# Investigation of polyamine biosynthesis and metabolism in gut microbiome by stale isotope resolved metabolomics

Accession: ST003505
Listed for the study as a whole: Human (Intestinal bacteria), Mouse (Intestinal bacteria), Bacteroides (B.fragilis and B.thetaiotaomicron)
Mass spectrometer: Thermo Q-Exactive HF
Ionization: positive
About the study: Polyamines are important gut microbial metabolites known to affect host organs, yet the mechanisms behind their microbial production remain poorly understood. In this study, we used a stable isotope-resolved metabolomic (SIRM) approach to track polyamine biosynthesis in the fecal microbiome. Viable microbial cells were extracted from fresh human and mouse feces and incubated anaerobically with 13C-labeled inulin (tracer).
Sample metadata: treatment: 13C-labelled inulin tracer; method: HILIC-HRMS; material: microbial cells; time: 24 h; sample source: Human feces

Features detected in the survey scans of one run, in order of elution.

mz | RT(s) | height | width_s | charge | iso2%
104.0708 | 1074 | 5.6e5 | 1 | - | -
88.0762 | 1075 | 3.3e5 | 3 | - | -
74.0608 | 1075 | 1.4e6 | 2 | - | -
101.0601 | 1076 | 5.0e5 | 5 | - | -
74.0971 | 1076 | 2.6e6 | 5 | - | -
104.0709 | 1076 | 5.2e5 | 4 | - | -
136.0215 | 1077 | 1.5e6 | 6 | - | -
88.0762 | 1077 | 3.0e5 | 1 | - | -
60.0452 | 1078 | 5.3e5 | 1 | - | -
74.0607 | 1079 | 2.1e6 | 4 | - | -
102.0917 | 1079 | 4.3e5 | 3 | - | -
122.0812 | 1080 | 3.3e5 | 5 | - | -
60.0452 | 1081 | 6.0e5 | 4 | - | -
73.0655 | 1082 | 1.9e6 | 10 | - | -
136.0215 | 1082 | 1.4e6 | 5 | - | -
101.0601 | 1082 | 6.3e5 | 6 | - | -
88.0762 | 1082 | 3.6e5 | 9 | - | -
74.0971 | 1085 | 2.5e6 | 8 | - | -
74.0607 | 1085 | 2.3e6 | 4 | - | -
60.0452 | 1085 | 5.8e5 | 1 | - | -
145.1222 | 1087 | 4.0e5 | 18 | - | -
122.0813 | 1087 | 3.2e5 | 11 | - | -
136.0215 | 1087 | 1.5e6 | 4 | - | -
102.1245 | 1087 | 2.1e5 | 6 | - | -
72.0815 | 1089 | 2.5e5 | 47 | - | -
101.0601 | 1089 | 6.7e5 | 8 | - | -
73.0655 | 1090 | 2.2e6 | 3 | - | -
133.0859 | 1090 | 1.8e6 | 35 | - | -
60.0452 | 1090 | 7.7e5 | 4 | - | -
104.0708 | 1090 | 5.8e5 | 1 | - | -
145.1222 | 1090 | 4.3e5 | 33 | - | -
102.1244 | 1090 | 2.3e5 | 3 | - | -
136.0215 | 1091 | 1.3e6 | 5 | - | -
104.0709 | 1091 | 5.9e5 | 4 | - | -
101.0601 | 1092 | 6.7e5 | 3 | - | -
60.0452 | 1092 | 6.4e5 | 3 | - | -
74.0971 | 1093 | 2.9e6 | 4 | - | -
60.0452 | 1094 | 5.6e5 | 2 | - | -
136.0214 | 1096 | 1.3e6 | 1 | - | -
80.0501 | 1096 | 2.5e6 | 3 | - | -
101.0601 | 1096 | 7.7e5 | 2 | 1 | -
104.0709 | 1096 | 7.6e5 | 10 | - | -
88.0762 | 1096 | 5.5e5 | 18 | - | -
122.0812 | 1096 | 3.7e5 | 3 | - | -
136.0215 | 1098 | 1.0e6 | 3 | - | -
74.0971 | 1098 | 2.6e6 | 4 | - | -
74.0607 | 1101 | 1.8e6 | 3 | - | -
80.0501 | 1102 | 1.9e6 | 4 | - | -
101.0601 | 1102 | 6.0e5 | 5 | - | -
136.0215 | 1103 | 1.5e6 | 7 | - | -
80.0501 | 1105 | 2.3e6 | 8 | - | -
104.0708 | 1105 | 5.9e5 | 5 | - | -
88.0762 | 1105 | 5.0e5 | 15 | - | -
136.0215 | 1107 | 1.2e6 | 2 | - | -
73.0655 | 1108 | 2.0e6 | 15 | - | -
60.0452 | 1108 | 7.2e5 | 5 | - | -
101.0601 | 1108 | 6.8e5 | 6 | - | -
74.0971 | 1110 | 2.7e6 | 5 | - | -
74.0607 | 1110 | 2.4e6 | 4 | - | -
101.0601 | 1110 | 6.3e5 | 7 | - | -
104.0709 | 1110 | 4.9e5 | 2 | - | -
136.0215 | 1110 | 1.1e6 | 8 | - | -
104.0709 | 1113 | 5.0e5 | 5 | - | -
74.0971 | 1114 | 2.4e6 | 3 | - | -
60.0452 | 1114 | 5.6e5 | 3 | - | -
104.0709 | 1116 | 6.2e5 | 5 | - | -
60.0452 | 1116 | 7.9e5 | 6 | - | -
136.0215 | 1117 | 1.2e6 | 1 | - | -
101.0601 | 1117 | 6.2e5 | 2 | - | -
136.0215 | 1118 | 1.9e6 | 3 | - | -
146.1651 | 1118 | 5.1e5 | 73 | - | -
143.1066 | 1118 | 4.1e5 | 74 | - | -
122.0813 | 1118 | 3.3e5 | 31 | 1 | -
127.1118 | 1118 | 3.1e5 | 122 | - | -
116.0166 | 1118 | 2.6e5 | 58 | - | -
144.0654 | 1118 | 2.2e5 | 16 | - | -
74.0607 | 1119 | 1.9e6 | 2 | - | -
74.0971 | 1120 | 2.3e6 | 2 | - | -
74.0607 | 1120 | 1.9e6 | 2 | - | -
80.0501 | 1122 | 2.9e6 | 5 | - | -
136.0215 | 1122 | 1.3e6 | 2 | - | -
60.0452 | 1122 | 1.1e6 | 2 | - | -
101.0601 | 1122 | 8.5e5 | 2 | - | -
104.0709 | 1122 | 6.8e5 | 7 | - | -
88.0762 | 1122 | 6.0e5 | 3 | - | -
72.0815 | 1122 | 3.6e5 | 37 | - | -
74.0607 | 1125 | 2.8e6 | 4 | - | -
80.0501 | 1125 | 1.9e6 | 3 | - | -
136.0215 | 1125 | 1.4e6 | 5 | - | -
74.0971 | 1125 | 2.6e6 | 2 | - | -
60.0452 | 1125 | 6.7e5 | 5 | - | -
136.0215 | 1128 | 1.1e6 | 2 | - | -
74.0971 | 1129 | 2.8e6 | 2 | - | -
74.0607 | 1129 | 2.5e6 | 3 | - | -
80.0501 | 1130 | 2.2e6 | 4 | - | -
60.0452 | 1130 | 9.8e5 | 3 | 1 | -
371.1008 | 1130 | 8.5e5 | 16 | 1 | -
153.1273 | 1130 | 7.6e5 | 53 | - | -
137.0596 | 1130 | 2.1e5 | 16 | 1 | -
133.0859 | 1131 | 1.7e6 | 4 | 1 | -
136.0215 | 1131 | 1.5e6 | 2 | - | -
139.1116 | 1131 | 9.9e5 | 80 | - | -
104.0709 | 1131 | 7.4e5 | 7 | 1 | -
101.0601 | 1131 | 7.2e5 | 4 | 1 | -
88.0762 | 1131 | 5.6e5 | 5 | 1 | -
145.1222 | 1131 | 5.0e5 | 22 | 1 | -
146.1650 | 1131 | 4.9e5 | 22 | - | -
115.0948 | 1131 | 4.1e5 | 15 | - | -
143.1066 | 1131 | 3.5e5 | 22 | 1 | -
72.0815 | 1131 | 3.3e5 | 3 | 1 | -
122.0813 | 1131 | 3.3e5 | 17 | - | -
79.0218 | 1131 | 2.7e5 | 8 | - | -
116.0707 | 1131 | 2.5e5 | 41 | - | -
116.0166 | 1131 | 2.4e5 | 16 | - | -
87.0446 | 1131 | 2.3e5 | 4 | - | -
123.0404 | 1131 | 2.0e5 | 40 | - | -
73.0655 | 1131 | 2.3e6 | 4 | 1 | -
101.0601 | 1133 | 9.0e5 | 1 | - | -
102.0918 | 1133 | 7.0e5 | 2 | - | -
88.0762 | 1133 | 5.0e5 | 13 | - | -
72.0815 | 1133 | 4.1e5 | 15 | - | -
136.0215 | 1135 | 1.3e6 | 3 | - | -
102.0917 | 1135 | 4.3e5 | 2 | - | -
74.0971 | 1137 | 2.5e6 | 2 | - | -
60.0452 | 1137 | 6.5e5 | 2 | - | -
74.0607 | 1140 | 2.8e6 | 5 | - | -
80.0501 | 1140 | 2.1e6 | 6 | - | -
136.0214 | 1140 | 1.4e6 | 5 | - | -
101.0601 | 1140 | 7.5e5 | 4 | - | -
60.0452 | 1140 | 7.0e5 | 3 | - | -
104.0708 | 1140 | 5.0e5 | 3 | - | -
102.1245 | 1143 | 2.1e5 | 5 | - | -
73.0655 | 1145 | 1.5e6 | 1 | - | -
80.0501 | 1146 | 2.2e6 | 4 | - | -
60.0452 | 1146 | 8.4e5 | 8 | - | -
102.0918 | 1146 | 6.1e5 | 3 | - | -
136.0215 | 1149 | 1.3e6 | 15 | - | -
73.0655 | 1149 | 2.4e6 | 4 | - | -
133.0859 | 1149 | 1.8e6 | 30 | - | -
101.0602 | 1149 | 7.4e5 | 6 | - | -
104.0709 | 1149 | 6.1e5 | 9 | - | -
102.0918 | 1149 | 5.9e5 | 4 | - | -
88.0762 | 1149 | 4.6e5 | 5 | - | -
88.0762 | 1150 | 4.2e5 | 1 | - | -
60.0452 | 1151 | 8.3e5 | 2 | - | -
139.1116 | 1153 | 6.2e5 | 19 | - | -
143.1066 | 1153 | 3.0e5 | 26 | - | -
80.0501 | 1155 | 2.0e6 | 8 | - | -
101.0601 | 1155 | 6.8e5 | 7 | - | -
104.0709 | 1155 | 5.5e5 | 4 | - | -
145.1222 | 1155 | 3.4e5 | 7 | - | -
136.0215 | 1157 | 1.2e6 | 5 | - | -
60.0452 | 1157 | 7.7e5 | 6 | - | -
104.0708 | 1158 | 4.0e5 | 3 | - | -
146.1651 | 1159 | 6.6e5 | 15 | - | -
101.0601 | 1161 | 6.2e5 | 3 | - | -
104.0708 | 1162 | 4.5e5 | 4 | - | -
72.0815 | 1162 | 4.1e5 | 16 | - | -
136.0215 | 1163 | 1.2e6 | 2 | - | -
142.9480 | 1163 | 2.0e5 | 14 | - | -
74.0607 | 1165 | 2.7e6 | 2 | - | -
60.0452 | 1165 | 7.4e5 | 8 | - | -
101.0601 | 1165 | 6.4e5 | 2 | - | -
128.9535 | 1165 | 4.9e5 | 4 | - | -
104.0709 | 1165 | 4.3e5 | 9 | - | -
88.0762 | 1165 | 3.9e5 | 4 | - | -
89.1078 | 1165 | 3.8e5 | 19 | - | -
74.0607 | 1166 | 2.7e6 | 1 | - | -
136.0215 | 1168 | 1.1e6 | 4 | - | -
102.1314 | 1168 | 2.1e5 | 5 | - | -
74.0971 | 1168 | 2.6e6 | 2 | - | -
148.1717 | 1171 | 9.8e5 | 38 | - | -
234.0768 | 1171 | 3.8e5 | 65 | - | -
73.0655 | 1171 | 2.6e6 | 19 | - | -
80.0501 | 1171 | 2.0e6 | 11 | - | -
136.0215 | 1171 | 1.3e6 | 10 | - | -
101.0601 | 1171 | 7.5e5 | 8 | - | -
139.1117 | 1171 | 7.0e5 | 10 | - | -
88.0762 | 1171 | 4.6e5 | 5 | - | -
145.1222 | 1171 | 4.2e5 | 18 | - | -
116.0820 | 1171 | 2.2e5 | 23 | - | -
60.0452 | 1174 | 7.2e5 | 8 | - | -
102.0918 | 1174 | 5.3e5 | 2 | - | -
88.0762 | 1174 | 3.9e5 | 7 | - | -
74.0971 | 1175 | 2.8e6 | 4 | - | -
101.0601 | 1177 | 5.6e5 | 4 | - | -
89.1078 | 1177 | 4.5e5 | 2 | - | -
74.0971 | 1178 | 2.7e6 | 3 | - | -
146.1651 | 1178 | 1.0e6 | 32 | 1 | -
60.0452 | 1178 | 6.7e5 | 3 | - | -
89.1078 | 1178 | 5.2e5 | 2 | - | -
102.0917 | 1178 | 4.7e5 | 4 | - | -
160.1718 | 1178 | 3.3e5 | 78 | - | -
62.9825 | 1178 | 2.4e6 | 3 | - | -
60.0452 | 1179 | 5.1e5 | 1 | - | -
102.1245 | 1179 | 3.2e5 | 11 | - | -
136.0214 | 1181 | 1.0e6 | 3 | - | -
89.1078 | 1181 | 6.0e5 | 6 | - | -
60.0452 | 1181 | 4.9e5 | 2 | - | -
102.0917 | 1181 | 4.0e5 | 2 | - | -
139.1116 | 1181 | 5.0e5 | 3 | - | -
101.0601 | 1182 | 5.9e5 | 2 | - | -
136.0215 | 1183 | 1.1e6 | 5 | - | -
101.0601 | 1186 | 4.3e5 | 3 | - | -
80.0501 | 1187 | 1.6e6 | 6 | - | -
106.9718 | 1187 | 4.6e5 | 7 | - | -
128.9482 | 1187 | 3.7e5 | 3 | - | -
80.0500 | 1188 | 2.8e6 | 1 | 1 | -
73.0655 | 1188 | 2.5e6 | 2 | - | -
133.0858 | 1188 | 1.8e6 | 5 | - | -
136.0214 | 1188 | 1.5e6 | 10 | - | -
72.0815 | 1188 | 9.9e5 | 19 | - | -
60.0452 | 1188 | 9.7e5 | 2 | - | -
274.9354 | 1188 | 5.7e5 | 17 | - | -
88.0762 | 1188 | 4.8e5 | 11 | - | -
159.0651 | 1188 | 3.1e5 | 6 | - | -
116.0166 | 1188 | 2.7e5 | 10 | - | -
144.0654 | 1188 | 2.0e5 | 7 | - | -
80.0501 | 1190 | 1.4e6 | 8 | - | -
358.8921 | 1193 | 7.8e5 | 15 | - | -
769.8108 | 1193 | 2.7e5 | 11 | 1 | -
236.9216 | 1193 | 2.5e5 | 21 | - | -
455.8641 | 1193 | 2.0e5 | 14 | - | -
643.8377 | 1193 | 5.3e5 | 13 | - | -
528.8556 | 1193 | 3.9e5 | 12 | - | -
727.8198 | 1193 | 3.2e5 | 11 | 1 | -
822.7926 | 1193 | 2.9e5 | 15 | - | -
696.8199 | 1193 | 2.6e5 | 6 | 1 | -
398.8846 | 1193 | 2.0e5 | 17 | - | -
252.9280 | 1194 | 2.8e6 | 16 | - | -
424.8638 | 1194 | 2.4e6 | 16 | 1 | -
486.8644 | 1194 | 2.0e6 | 16 | 1 | 3
526.8829 | 1194 | 1.6e6 | 16 | - | -
155.0677 | 1194 | 1.3e6 | 20 | - | -
654.8287 | 1194 | 1.0e6 | 13 | 1 | -
301.1406 | 1194 | 8.5e5 | 16 | - | -
153.1272 | 1194 | 7.0e5 | 11 | - | -
612.8377 | 1194 | 3.7e5 | 8 | - | -
283.2240 | 1194 | 3.4e5 | 16 | 1 | -
497.8553 | 1194 | 3.0e5 | 13 | - | -
517.8648 | 1194 | 3.0e5 | 15 | - | -
388.1273 | 1194 | 2.7e5 | 4 | 1 | 24
663.8468 | 1194 | 2.4e5 | 12 | - | -
393.0825 | 1194 | 2.2e5 | 13 | 1 | 25
601.8467 | 1194 | 6.0e5 | 13 | - | -
694.8470 | 1194 | 4.1e5 | 14 | 1 | -
758.8200 | 1194 | 3.2e5 | 12 | - | -
475.8735 | 1194 | 2.0e5 | 13 | - | -
74.0971 | 1195 | 1.5e6 | 1 | - | -
380.8999 | 1195 | 1.9e6 | 16 | - | -
548.8647 | 1195 | 1.5e6 | 16 | - | -
632.8467 | 1195 | 1.4e6 | 13 | 1 | 6
208.9383 | 1195 | 8.4e5 | 16 | - | -
358.9179 | 1195 | 6.6e5 | 16 | 1 | -
235.9209 | 1195 | 5.5e5 | 21 | - | -
610.8648 | 1195 | 5.3e5 | 15 | 1 | -
665.8196 | 1195 | 2.6e5 | 10 | - | -
380.8740 | 1196 | 2.6e6 | 16 | - | -
446.8458 | 1196 | 2.1e6 | 14 | 1 | 3
570.8466 | 1196 | 1.4e6 | 15 | 1 | -
508.8464 | 1196 | 1.1e6 | 14 | - | -
486.8381 | 1196 | 7.1e5 | 14 | - | -
559.8558 | 1196 | 4.4e5 | 12 | - | -
685.8287 | 1196 | 4.2e5 | 11 | - | -
698.7926 | 1196 | 4.0e5 | 10 | - | -
581.8374 | 1196 | 3.4e5 | 8 | - | -
539.8465 | 1196 | 3.2e5 | 11 | - | -
636.7923 | 1196 | 3.0e5 | 10 | - | -
592.8283 | 1196 | 7.7e5 | 12 | - | -
552.8100 | 1196 | 7.3e5 | 13 | - | -
530.8284 | 1196 | 5.6e5 | 15 | - | -
614.8103 | 1196 | 5.1e5 | 14 | 1 | -
590.8557 | 1196 | 5.1e5 | 13 | - | -
674.8378 | 1196 | 4.7e5 | 13 | 1 | -
80.0500 | 1197 | 9.6e5 | 1 | - | -
136.0732 | 1198 | 4.4e5 | 20 | - | -
413.8729 | 1198 | 2.9e5 | 14 | - | -
128.9491 | 1198 | 6.7e5 | 7 | - | -
141.0884 | 1198 | 3.4e5 | 13 | - | -
778.8290 | 1198 | 2.6e5 | 13 | - | -
621.8559 | 1198 | 2.4e5 | 12 | - | -
297.9212 | 1198 | 2.1e5 | 14 | - | -
128.9574 | 1199 | 4.8e5 | 23 | - | -
297.2397 | 1199 | 4.8e5 | 17 | - | -
128.9141 | 1199 | 3.2e5 | 3 | - | -
106.9718 | 1199 | 9.6e5 | 5 | - | -
74.0971 | 1199 | 1.9e6 | 3 | - | -
80.0501 | 1199 | 1.3e6 | 3 | - | -
442.9004 | 1199 | 2.4e5 | 17 | - | -
212.9356 | 1200 | 1.1e6 | 17 | 1 | -
128.9487 | 1200 | 6.9e5 | 6 | - | -
319.9031 | 1200 | 2.5e5 | 16 | - | -
464.8825 | 1200 | 1.8e6 | 16 | - | -
716.8289 | 1200 | 9.1e5 | 13 | - | -
676.8104 | 1200 | 6.4e5 | 14 | - | -
800.8111 | 1200 | 5.9e5 | 13 | - | -
466.8557 | 1200 | 2.6e5 | 11 | - | -
506.8737 | 1200 | 2.2e5 | 2 | - | -
738.8107 | 1201 | 4.8e5 | 13 | 1 | -
623.8287 | 1201 | 2.3e5 | 11 | - | -
780.8017 | 1201 | 2.0e5 | 9 | - | -
74.0970 | 1203 | 2.7e6 | 1 | - | -
74.0607 | 1203 | 2.4e6 | 7 | - | -
121.0858 | 1204 | 2.3e5 | 1 | - | -
103.0754 | 1204 | 2.0e5 | 2 | - | -
73.0654 | 1204 | 2.0e6 | 5 | - | -
80.0501 | 1204 | 1.9e6 | 6 | - | -
212.9356 | 1204 | 8.0e5 | 9 | - | -
274.9354 | 1204 | 3.9e5 | 7 | - | -
464.8825 | 1205 | 1.0e6 | 7 | - | -
632.8466 | 1205 | 7.9e5 | 6 | - | -
570.8465 | 1205 | 7.6e5 | 6 | - | -
358.8921 | 1205 | 4.7e5 | 7 | - | -
685.8288 | 1205 | 2.8e5 | 5 | - | -
727.8195 | 1205 | 2.0e5 | 5 | - | -
526.8828 | 1205 | 9.1e5 | 8 | - | -
358.9179 | 1205 | 4.0e5 | 8 | - | -
64.0166 | 1206 | 1.6e6 | 3 | - | -
380.8999 | 1207 | 1.2e6 | 8 | - | -
612.8375 | 1207 | 2.4e5 | 4 | - | -
296.9178 | 1207 | 2.9e6 | 8 | - | -
252.9280 | 1207 | 1.8e6 | 8 | 1 | -
128.9488 | 1207 | 5.1e5 | 6 | - | -
73.0655 | 1208 | 1.5e6 | 1 | - | -
80.0501 | 1208 | 1.3e6 | 2 | - | -
73.0655 | 1209 | 2.7e6 | 2 | - | -
80.0500 | 1209 | 2.6e6 | 2 | - | -
133.0858 | 1209 | 2.0e6 | 3 | - | -
64.0166 | 1209 | 1.9e6 | 4 | - | -
136.0214 | 1209 | 1.2e6 | 11 | - | -
60.0452 | 1209 | 1.1e6 | 5 | - | -
101.0601 | 1209 | 9.5e5 | 2 | - | -
72.0815 | 1209 | 9.4e5 | 8 | - | -
89.1078 | 1209 | 7.4e5 | 7 | - | -
79.0218 | 1209 | 3.4e5 | 2 | - | -
99.0808 | 1209 | 3.3e5 | 2 | - | -
87.0446 | 1209 | 2.6e5 | 2 | - | -
128.9930 | 1209 | 2.1e5 | 11 | - | -
128.9490 | 1210 | 3.4e5 | 4 | - | -
80.0501 | 1211 | 1.5e6 | 6 | - | -
74.0971 | 1214 | 2.5e6 | 1 | - | -
60.0452 | 1214 | 6.5e5 | 3 | - | -
101.0601 | 1214 | 5.7e5 | 1 | - | -
62.9825 | 1215 | 2.6e6 | 4 | - | -
73.0655 | 1216 | 2.2e6 | 6 | - | -
139.1116 | 1216 | 8.0e5 | 9 | - | -
280.1621 | 1216 | 7.6e5 | 57 | - | -
236.1125 | 1216 | 5.5e5 | 37 | - | -
145.1222 | 1216 | 4.3e5 | 14 | - | -
137.0596 | 1216 | 2.4e5 | 4 | - | -
80.0501 | 1217 | 2.0e6 | 5 | - | -
72.0815 | 1217 | 9.2e5 | 10 | - | -
60.0452 | 1217 | 8.2e5 | 4 | - | -
78.9563 | 1217 | 4.8e5 | 3 | - | -
64.0166 | 1217 | 4.6e5 | 4 | - | -
104.0709 | 1217 | 3.1e5 | 19 | 1 | -
144.9273 | 1219 | 2.2e6 | 5 | - | -
275.2578 | 1219 | 2.0e6 | 57 | - | -
136.0215 | 1219 | 1.5e6 | 4 | - | -
171.1490 | 1219 | 1.4e6 | 17 | - | -
261.2421 | 1219 | 1.1e6 | 48 | - | -
205.0858 | 1219 | 9.1e5 | 57 | 1 | -
251.1850 | 1219 | 5.9e5 | 48 | - | -
250.8914 | 1219 | 2.8e5 | 10 | - | -
80.0501 | 1219 | 1.9e6 | 2 | - | -
78.9563 | 1219 | 6.9e5 | 2 | - | -
89.1078 | 1219 | 6.6e5 | 8 | - | -
184.9198 | 1219 | 4.3e5 | 9 | - | -
74.0607 | 1219 | 2.6e6 | 3 | - | -
136.0215 | 1220 | 1.2e6 | 1 | - | -
136.0215 | 1221 | 1.1e6 | 2 | - | -
144.9273 | 1221 | 1.9e6 | 7 | - | -
78.9563 | 1221 | 8.5e5 | 3 | - | -
62.9825 | 1223 | 3.8e5 | 4 | - | -
136.0215 | 1223 | 9.9e5 | 3 | - | -
74.0607 | 1224 | 2.1e6 | 5 | - | -
101.0601 | 1225 | 4.4e5 | 2 | - | -
74.0971 | 1225 | 2.4e6 | 6 | - | -
80.0501 | 1225 | 1.4e6 | 4 | - | -
60.0452 | 1226 | 5.7e5 | 10 | 1 | -
102.0917 | 1226 | 3.9e5 | 3 | - | -
89.1078 | 1226 | 3.5e5 | 2 | - | -
78.9563 | 1226 | 1.0e6 | 7 | - | -
200.8937 | 1226 | 2.6e5 | 9 | - | -
80.0501 | 1228 | 1.4e6 | 4 | - | -
74.0971 | 1228 | 2.1e6 | 3 | - | -
153.1272 | 1228 | 6.6e5 | 48 | - | -
101.0601 | 1228 | 4.9e5 | 10 | - | -
89.1078 | 1228 | 3.7e5 | 2 | - | -
89.1078 | 1229 | 3.3e5 | 3 | - | -
136.0215 | 1231 | 1.3e6 | 8 | - | -
78.9563 | 1231 | 8.8e5 | 5 | - | -
162.8993 | 1231 | 4.4e5 | 20 | - | -
74.0971 | 1234 | 2.0e6 | 2 | - | -
250.0506 | 1234 | 8.7e5 | 23 | 1 | 8
60.0452 | 1234 | 6.0e5 | 6 | - | -
216.8676 | 1234 | 4.9e5 | 17 | - | -
101.0601 | 1234 | 4.6e5 | 2 | - | -
74.0607 | 1234 | 2.1e6 | 12 | - | -
80.0501 | 1234 | 1.6e6 | 8 | - | -
